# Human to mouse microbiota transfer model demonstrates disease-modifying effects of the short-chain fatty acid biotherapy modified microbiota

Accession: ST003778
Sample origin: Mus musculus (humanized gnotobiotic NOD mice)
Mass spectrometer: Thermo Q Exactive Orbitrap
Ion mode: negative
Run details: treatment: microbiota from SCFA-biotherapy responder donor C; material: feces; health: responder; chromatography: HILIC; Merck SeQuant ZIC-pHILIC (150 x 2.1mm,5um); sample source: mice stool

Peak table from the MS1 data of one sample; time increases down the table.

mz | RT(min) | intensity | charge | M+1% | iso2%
88.0402 | 14.82 | 2.3e6 | - | - | -
271.0572 | 14.82 | 2.2e6 | 1 | 11 | -
326.1089 | 14.82 | 1.8e6 | - | - | -
182.0457 | 14.82 | 9.7e5 | - | - | -
181.0139 | 14.82 | 6.3e5 | - | - | -
265.0828 | 14.82 | 5.9e5 | - | - | -
225.0613 | 14.82 | 5.5e5 | - | - | -
335.1456 | 14.82 | 5.4e5 | - | - | -
257.1251 | 14.82 | 5.1e5 | - | - | -
300.0845 | 14.82 | 3.7e5 | - | - | -
209.0452 | 14.82 | 3.6e5 | - | - | -
137.0242 | 14.82 | 3.6e5 | - | - | -
261.0279 | 14.82 | 2.5e5 | - | - | -
245.0495 | 14.82 | 2.3e5 | - | - | -
315.0818 | 14.84 | 1.0e6 | - | - | -
146.0553 | 14.84 | 8.6e5 | - | - | -
147.0430 | 14.84 | 6.4e5 | - | - | -
329.1109 | 14.84 | 5.5e5 | - | - | -
330.0990 | 14.84 | 3.6e5 | - | - | -
737.2322 | 14.84 | 3.0e5 | - | - | -
344.0973 | 14.84 | 2.5e5 | - | - | -
300.0487 | 14.85 | 1.7e6 | - | - | -
146.0336 | 14.85 | 9.6e5 | - | - | -
87.0082 | 14.85 | 4.3e5 | - | - | -
420.1334 | 14.85 | 3.1e5 | - | - | -
302.0873 | 14.85 | 2.9e5 | - | - | -
288.0819 | 14.85 | 2.5e5 | - | - | -
102.0558 | 14.87 | 2.2e6 | - | - | -
88.0402 | 14.87 | 1.8e6 | - | - | -
246.0614 | 14.87 | 1.5e6 | 1 | 10 | -
202.0031 | 14.87 | 1.1e6 | - | - | -
245.0776 | 14.87 | 6.0e5 | - | - | -
354.1040 | 14.87 | 3.9e5 | - | - | -
340.1246 | 14.87 | 3.5e5 | - | - | -
610.0942 | 14.87 | 3.5e5 | - | - | -
416.1195 | 14.87 | 3.1e5 | - | - | -
974.1865 | 14.87 | 2.7e5 | - | - | -
204.0876 | 14.87 | 2.6e5 | - | - | -
184.0613 | 14.88 | 4.4e5 | - | - | -
361.1245 | 14.88 | 3.9e5 | - | - | -
251.0557 | 14.88 | 3.3e5 | - | - | -
233.0491 | 14.88 | 2.7e5 | - | - | -
488.1609 | 14.88 | 2.3e5 | - | - | -
152.0595 | 14.90 | 2.6e6 | - | - | -
244.0457 | 14.90 | 1.6e6 | - | - | -
348.0913 | 14.90 | 1.1e6 | 1 | 16 | -
415.1828 | 14.90 | 7.0e5 | - | - | -
184.0014 | 14.90 | 4.3e5 | - | - | -
213.0168 | 14.90 | 3.6e5 | - | - | -
287.0343 | 14.90 | 3.3e5 | - | - | -
458.1502 | 14.90 | 2.7e5 | - | - | -
430.2297 | 14.90 | 2.7e5 | - | - | -
337.0773 | 14.90 | 2.3e5 | - | - | -
224.0674 | 14.91 | 1.9e6 | - | - | -
301.0529 | 14.91 | 1.1e6 | 1 | 13 | -
270.1094 | 14.91 | 5.1e5 | - | - | -
129.0385 | 14.91 | 4.9e5 | - | - | -
453.1015 | 14.91 | 3.5e5 | - | - | -
435.1129 | 14.91 | 3.2e5 | - | - | -
150.0228 | 14.93 | 1.7e6 | - | - | -
290.0872 | 14.93 | 8.5e5 | - | - | -
186.0261 | 14.93 | 5.2e5 | - | - | -
146.0300 | 14.93 | 4.1e5 | - | - | -
297.1454 | 14.93 | 4.0e5 | - | - | -
445.1560 | 14.93 | 3.3e5 | - | - | -
283.1048 | 14.93 | 3.2e5 | - | - | -
179.0438 | 14.93 | 2.5e5 | - | - | -
236.0230 | 14.94 | 3.4e5 | - | - | -
155.0348 | 14.96 | 2.9e5 | - | - | -
241.0020 | 14.96 | 2.4e5 | - | - | -
175.0439 | 14.97 | 1.5e6 | 1 | 17 | -
240.0256 | 14.97 | 3.7e5 | - | - | -
384.0958 | 14.97 | 3.6e5 | - | - | -
248.0230 | 14.97 | 3.1e5 | - | - | -
310.0571 | 14.97 | 2.8e5 | - | - | -
482.1991 | 14.97 | 2.6e5 | - | - | -
187.0439 | 14.99 | 1.2e6 | 1 | 17 | -
303.0711 | 14.99 | 7.6e5 | - | - | -
173.0928 | 14.99 | 4.5e5 | - | - | -
355.1503 | 14.99 | 4.2e5 | - | - | -
240.0842 | 14.99 | 3.0e5 | - | - | -
464.2146 | 14.99 | 2.9e5 | - | - | -
389.1668 | 14.99 | 2.7e5 | - | - | -
391.1714 | 14.99 | 2.5e5 | - | - | -
124.0400 | 15.00 | 2.2e6 | 1 | 9 | -
280.0930 | 15.00 | 5.6e5 | - | - | -
418.1927 | 15.00 | 3.5e5 | - | - | -
179.0275 | 15.00 | 3.1e5 | - | - | -
332.1099 | 15.00 | 2.4e5 | - | - | -
263.0382 | 15.00 | 2.3e5 | - | - | -
293.1232 | 15.02 | 7.6e5 | - | - | -
269.0883 | 15.02 | 3.2e5 | - | - | -
142.9960 | 15.02 | 2.4e5 | - | - | -
87.0084 | 15.04 | 5.3e5 | - | - | -
127.0511 | 15.04 | 4.0e5 | - | - | -
167.0435 | 15.04 | 4.0e5 | - | - | -
188.1037 | 15.04 | 4.0e5 | - | - | -
94.0296 | 15.04 | 3.5e5 | - | - | -
259.1183 | 15.04 | 2.4e5 | - | - | -
119.0348 | 15.05 | 2.3e6 | - | - | -
